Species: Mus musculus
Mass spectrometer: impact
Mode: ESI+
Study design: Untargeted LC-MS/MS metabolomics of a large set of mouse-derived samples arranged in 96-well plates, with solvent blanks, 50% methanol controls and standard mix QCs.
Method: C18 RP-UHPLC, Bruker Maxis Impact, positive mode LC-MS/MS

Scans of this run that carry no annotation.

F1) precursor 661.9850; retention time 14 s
       mz Abundance
===================
  170.032       123
  185.957       245
  201.932       999
  203.932       265
  207.012       450
  207.990       195
  222.987       533
  296.067       128
  370.961       155
  392.951       209

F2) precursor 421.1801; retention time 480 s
       mz Abundance
===================
  134.927       103
  146.972        62
  164.985       273
  181.952       283
  182.949       999
  183.947        82
  184.948       323
  200.957        78
  313.275       106
  354.208        81

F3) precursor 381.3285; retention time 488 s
       mz Abundance
===================
  111.036       100
  129.047       268
  130.050        45
  133.970        55
  145.039        99
  347.290        59
  363.318       166
  364.320        50
  365.296        68
  381.330       999

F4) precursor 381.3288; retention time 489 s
       mz Abundance
===================
  111.037       135
  127.030        70
  129.047       280
  131.025        65
  145.040       145
  363.316       182
  364.319        41
  365.305        86
  381.330       999

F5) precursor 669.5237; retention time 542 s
       mz Abundance
===================
  197.010        51
  339.228       429
  340.226        75
  415.225        73
  507.417       498
  508.421       208
  583.414        49
  601.485        51
  653.485        55
  669.524       999

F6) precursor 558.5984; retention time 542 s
       mz Abundance
===================
  556.584       999
  558.596       845

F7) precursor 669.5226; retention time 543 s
       mz Abundance
===================
  339.228       553
  340.229       159
  341.229        88
  507.415       518
  508.419       232
  509.422       101
  601.486        56
  651.515        94
  653.489       115
  669.523       999

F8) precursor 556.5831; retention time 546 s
       mz Abundance
===================
  554.588        44
  556.581       999

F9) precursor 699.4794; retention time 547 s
       mz Abundance
===================
  311.295        50
  384.326       184
  385.331        93
  401.349        86
  665.603       101
  699.476       999

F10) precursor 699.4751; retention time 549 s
       mz Abundance
===================
  384.327        71
  699.476       999

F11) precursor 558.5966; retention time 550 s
       mz Abundance
===================
  555.375        48
  556.581       999
  558.597       983

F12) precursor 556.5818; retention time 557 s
       mz Abundance
===================
  556.581       999
